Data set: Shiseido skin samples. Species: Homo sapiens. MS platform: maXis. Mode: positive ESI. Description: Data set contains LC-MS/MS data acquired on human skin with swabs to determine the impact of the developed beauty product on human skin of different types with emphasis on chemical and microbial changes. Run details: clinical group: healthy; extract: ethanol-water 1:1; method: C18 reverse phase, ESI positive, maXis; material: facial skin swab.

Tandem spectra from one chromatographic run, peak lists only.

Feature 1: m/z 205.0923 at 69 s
86.059 (6), 114.054 (25), 118.066 (4), 144.081 (7), 146.060 (12), 162.077 (7), 170.063 (6), 186.075 (8), 188.070 (100), 189.071 (5)

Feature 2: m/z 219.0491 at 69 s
114.054 (14), 154.079 (24), 171.031 (15), 186.077 (25), 189.047 (15), 191.057 (49), 200.139 (15), 200.919 (18), 201.041 (13), 207.050 (31), 209.067 (100), 210.067 (20), 210.151 (5), 219.051 (74)

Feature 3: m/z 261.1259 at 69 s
102.055 (8), 189.038 (8), 198.135 (6), 209.068 (15), 217.194 (5), 220.057 (7), 237.062 (16), 261.130 (100)

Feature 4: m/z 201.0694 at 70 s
114.054 (9), 129.101 (8), 165.971 (7), 166.959 (8), 176.978 (13), 183.998 (8), 184.964 (8), 201.073 (100)

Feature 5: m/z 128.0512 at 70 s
87.020 (56), 96.033 (57), 105.038 (46), 110.006 (29), 114.043 (100), 117.046 (58)

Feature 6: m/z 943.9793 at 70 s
456.952 (11), 543.954 (11), 596.771 (7), 657.375 (7), 762.029 (7), 777.955 (3), 790.457 (3), 800.180 (5), 811.092 (11), 830.440 (9), 943.983 (100)

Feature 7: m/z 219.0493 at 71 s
151.025 (41), 154.058 (51), 173.046 (32), 186.102 (54), 191.053 (100), 202.180 (14), 207.049 (46), 211.084 (53), 217.104 (51), 219.050 (93)

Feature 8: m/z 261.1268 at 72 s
132.102 (41), 171.027 (32), 190.029 (29), 215.071 (60), 219.054 (75), 237.066 (100), 238.060 (41), 238.227 (7), 256.927 (72)

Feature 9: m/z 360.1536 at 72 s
157.079 (49), 158.080 (14), 185.152 (21), 191.035 (19), 212.093 (16), 221.948 (17), 225.000 (17), 226.069 (100), 228.126 (19), 248.049 (27), 270.098 (15), 279.067 (19), 332.031 (22), 335.243 (30), 338.923 (14), 345.127 (13), 356.915 (15), 358.166 (16)

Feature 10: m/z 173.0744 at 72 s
106.963 (17), 115.010 (10), 125.981 (11), 126.969 (13), 131.032 (3), 131.970 (12), 133.978 (20), 137.963 (9), 138.971 (12), 150.020 (18), 154.073 (5), 155.068 (13), 156.030 (9), 156.973 (31), 173.075 (100)

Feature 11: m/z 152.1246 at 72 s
107.085 (14), 117.089 (100), 135.102 (79), 152.124 (30)

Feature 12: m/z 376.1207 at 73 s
116.070 (14), 173.046 (14), 188.024 (8), 206.038 (13), 209.065 (7), 216.122 (8), 232.054 (8), 288.942 (13), 300.011 (9), 304.104 (100), 305.104 (11), 313.092 (8), 317.122 (9), 331.134 (8), 338.886 (12), 347.847 (7), 356.886 (7), 366.874 (12)

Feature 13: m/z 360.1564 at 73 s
146.092 (12), 158.113 (12), 165.084 (17), 196.911 (18), 226.068 (100), 228.134 (16), 244.870 (15), 245.190 (16), 249.090 (13), 265.940 (13), 276.836 (11), 284.865 (8), 312.908 (17), 333.243 (12), 358.162 (5)

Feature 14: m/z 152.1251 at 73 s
117.091 (31), 135.103 (100), 136.099 (7), 145.015 (12)

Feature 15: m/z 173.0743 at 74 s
109.100 (15), 133.980 (27), 154.072 (27), 156.968 (17), 173.078 (100)

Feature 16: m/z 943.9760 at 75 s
157.082 (7), 296.685 (1), 382.187 (1), 415.920 (5), 684.853 (6), 745.924 (6), 804.287 (5), 806.982 (3), 901.888 (3), 923.056 (3), 943.988 (100)

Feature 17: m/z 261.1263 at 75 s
86.095 (8), 99.038 (6), 114.053 (8), 190.018 (2), 191.064 (6), 198.115 (4), 206.028 (4), 219.051 (12), 233.029 (4), 237.058 (8), 244.117 (5), 245.090 (4), 257.193 (4), 259.143 (5), 261.129 (100)

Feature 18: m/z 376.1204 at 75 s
170.012 (11), 188.024 (17), 188.065 (11), 227.067 (15), 240.109 (10), 271.150 (15), 272.850 (10), 280.906 (11), 304.103 (100), 304.813 (5), 305.114 (7), 306.097 (6), 314.878 (11), 325.900 (5), 341.080 (8), 348.908 (16), 356.878 (9), 376.122 (19)

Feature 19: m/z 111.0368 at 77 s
81.520 (26), 90.526 (7), 98.513 (19), 99.531 (100), 100.509 (23)

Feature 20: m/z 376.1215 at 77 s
126.025 (17), 206.034 (20), 245.143 (22), 254.891 (14), 255.073 (12), 278.048 (21), 304.103 (100), 304.150 (4), 305.112 (12), 309.240 (22), 317.120 (18), 350.871 (21), 351.181 (5), 356.966 (18), 358.891 (9), 376.124 (9)

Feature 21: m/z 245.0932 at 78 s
126.128 (69), 174.030 (100), 197.007 (47), 198.954 (62), 217.076 (51), 223.086 (55), 229.116 (57)

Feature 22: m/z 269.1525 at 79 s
89.058 (15), 118.083 (28), 157.043 (32), 157.083 (85), 163.133 (32), 198.928 (23), 210.187 (34), 214.914 (28), 216.937 (22), 229.034 (24), 229.078 (44), 234.954 (50), 239.175 (42), 252.959 (100)

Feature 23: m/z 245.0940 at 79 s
209.937 (16), 227.934 (20), 245.097 (100)

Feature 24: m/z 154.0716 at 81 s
78.995 (29), 100.990 (54), 114.046 (100), 118.089 (28), 135.988 (29), 136.074 (22), 141.044 (23), 151.038 (43)

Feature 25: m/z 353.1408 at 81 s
175.026 (6), 189.038 (14), 193.036 (15), 201.045 (8), 205.121 (6), 216.943 (6), 219.058 (27), 237.065 (39), 263.084 (7), 271.921 (6), 274.058 (6), 280.855 (6), 307.107 (100), 308.098 (8), 309.100 (12), 316.979 (5), 320.885 (7), 335.027 (5)

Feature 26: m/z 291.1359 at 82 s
88.023 (1), 157.082 (22), 158.086 (5), 197.035 (1), 222.914 (2), 233.028 (2), 246.903 (2), 271.194 (1), 272.894 (1), 274.887 (2), 289.128 (2), 291.140 (100)

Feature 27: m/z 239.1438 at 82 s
89.056 (11), 89.086 (4), 89.124 (2), 107.069 (10), 119.083 (7), 133.087 (10), 151.100 (10), 157.084 (6), 177.110 (6), 177.211 (2), 177.819 (4), 220.059 (13), 220.877 (2), 223.116 (7), 223.155 (6), 239.147 (100)

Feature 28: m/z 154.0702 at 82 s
95.957 (4), 97.011 (21), 114.043 (31), 125.000 (25), 131.000 (19), 131.968 (19), 132.041 (40), 136.066 (12), 154.069 (100)

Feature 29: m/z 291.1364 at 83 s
157.083 (49), 188.073 (3), 215.885 (2), 249.121 (2), 291.140 (100)

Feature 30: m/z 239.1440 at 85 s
89.061 (86), 133.085 (100), 151.097 (12), 157.081 (13), 177.109 (25), 195.127 (44), 210.076 (17), 221.058 (19), 230.935 (11)

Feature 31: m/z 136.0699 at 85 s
115.005 (20), 130.977 (22), 136.074 (100)

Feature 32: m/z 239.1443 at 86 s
89.059 (54), 89.083 (6), 90.062 (13), 132.078 (5), 133.084 (100), 134.090 (15), 151.096 (30), 151.152 (5), 158.115 (4), 177.111 (32), 195.118 (13), 196.117 (5), 214.927 (4), 220.027 (9), 221.937 (5), 223.053 (5), 223.136 (5), 235.151 (5)

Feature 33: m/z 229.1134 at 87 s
86.096 (18), 115.005 (23), 116.071 (17), 118.085 (30), 118.096 (31), 169.944 (37), 183.111 (28), 184.112 (31), 195.030 (18), 229.116 (100)

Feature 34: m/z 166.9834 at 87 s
89.061 (52), 102.968 (29), 120.981 (47), 130.961 (40), 139.995 (54), 143.993 (56), 148.972 (100), 151.094 (49)

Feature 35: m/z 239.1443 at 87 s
87.045 (2), 89.060 (22), 133.085 (40), 151.098 (4), 152.094 (2), 177.112 (13), 195.120 (3), 200.945 (2), 221.064 (2), 221.139 (2), 239.148 (100)

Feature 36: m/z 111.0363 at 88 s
88.022 (42), 97.028 (40), 100.032 (100)

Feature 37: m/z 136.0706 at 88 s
86.004 (3), 113.036 (18), 115.007 (9), 117.093 (12), 136.071 (100)

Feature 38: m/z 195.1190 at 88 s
89.057 (15), 98.994 (30), 102.018 (35), 131.971 (40), 133.083 (33), 135.044 (23), 152.886 (8), 158.964 (35), 166.984 (25), 176.976 (100), 195.121 (79)

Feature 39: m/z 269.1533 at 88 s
123.119 (22), 145.082 (27), 151.099 (15), 157.082 (93), 163.095 (11), 181.131 (20), 188.003 (21), 207.118 (14), 210.094 (21), 223.161 (17), 231.014 (22), 233.190 (11), 234.951 (24), 239.155 (16), 245.041 (14), 252.102 (20), 256.945 (19), 269.155 (100)

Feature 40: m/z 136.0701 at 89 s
133.020 (13), 136.072 (100)

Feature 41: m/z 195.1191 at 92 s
99.005 (33), 134.091 (25), 136.041 (21), 158.971 (21), 175.975 (20), 176.979 (96), 177.982 (33), 179.089 (65), 195.120 (100)

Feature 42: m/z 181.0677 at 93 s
97.964 (31), 111.971 (13), 124.050 (100), 138.985 (30), 157.054 (41), 157.955 (23), 159.967 (39), 177.980 (55)

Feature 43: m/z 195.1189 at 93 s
107.070 (22), 137.036 (16), 156.971 (18), 158.951 (21), 158.970 (21), 176.981 (100), 177.126 (22), 177.169 (10), 178.222 (4), 178.976 (25), 179.091 (19), 195.116 (64)

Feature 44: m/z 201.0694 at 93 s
97.968 (11), 132.957 (12), 148.979 (7), 166.947 (10), 181.979 (8), 183.132 (8), 184.964 (8), 201.070 (100)

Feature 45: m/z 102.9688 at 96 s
84.959 (100), 84.975 (30), 90.205 (4), 90.527 (37), 99.531 (23), 100.714 (6)

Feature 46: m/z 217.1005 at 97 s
134.941 (5), 157.085 (14), 157.161 (2), 160.059 (10), 178.068 (7), 191.050 (6), 195.047 (11), 199.991 (7), 200.020 (4), 217.102 (100)

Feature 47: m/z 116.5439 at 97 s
96.033 (100)

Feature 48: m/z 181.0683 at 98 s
124.049 (7), 131.974 (18), 133.980 (11), 159.968 (20), 181.070 (100)

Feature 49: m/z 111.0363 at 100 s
79.017 (46), 87.939 (49), 88.023 (47), 96.012 (49), 99.012 (100)

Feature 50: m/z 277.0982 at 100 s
143.996 (52), 198.919 (44), 208.032 (39), 209.063 (62), 212.937 (67), 214.051 (59), 216.090 (68), 221.251 (21), 230.921 (95), 232.939 (41), 233.068 (56), 237.066 (50), 248.942 (100), 251.107 (68), 252.960 (68), 257.107 (59), 266.958 (66), 275.105 (43)

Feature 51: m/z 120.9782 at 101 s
84.959 (100), 88.023 (15), 90.526 (21), 99.532 (42), 102.970 (20)

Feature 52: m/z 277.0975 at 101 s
216.080 (38), 219.052 (85), 230.090 (66), 231.057 (84), 235.005 (59), 237.073 (100), 248.938 (63), 251.902 (68), 252.957 (73), 267.087 (54), 275.253 (47)

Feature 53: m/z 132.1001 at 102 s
86.094 (17), 89.061 (36), 113.962 (29), 132.101 (100)

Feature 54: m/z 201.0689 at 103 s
118.940 (74), 158.967 (53), 166.960 (44), 182.973 (87), 183.062 (67), 183.987 (81), 184.964 (93), 185.048 (100)

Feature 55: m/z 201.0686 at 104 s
141.053 (36), 159.966 (37), 177.977 (25), 184.970 (100), 189.032 (47)

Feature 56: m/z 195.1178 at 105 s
89.056 (26), 133.083 (18), 135.045 (17), 140.965 (24), 158.968 (18), 173.093 (34), 176.979 (100), 195.119 (72)

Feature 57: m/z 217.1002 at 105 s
157.084 (60), 157.109 (76), 166.004 (14), 175.977 (100), 180.024 (70), 180.960 (31), 199.997 (56), 214.061 (60)

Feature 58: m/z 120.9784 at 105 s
84.958 (30), 85.961 (49), 102.970 (68), 103.971 (26), 104.938 (9), 120.980 (100)

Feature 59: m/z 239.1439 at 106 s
89.060 (28), 133.085 (40), 134.090 (2), 151.093 (3), 177.111 (13), 195.120 (7), 239.147 (100)

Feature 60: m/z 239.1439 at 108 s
89.059 (67), 107.073 (6), 133.085 (100), 134.088 (5), 151.098 (8), 177.111 (26), 195.122 (9)
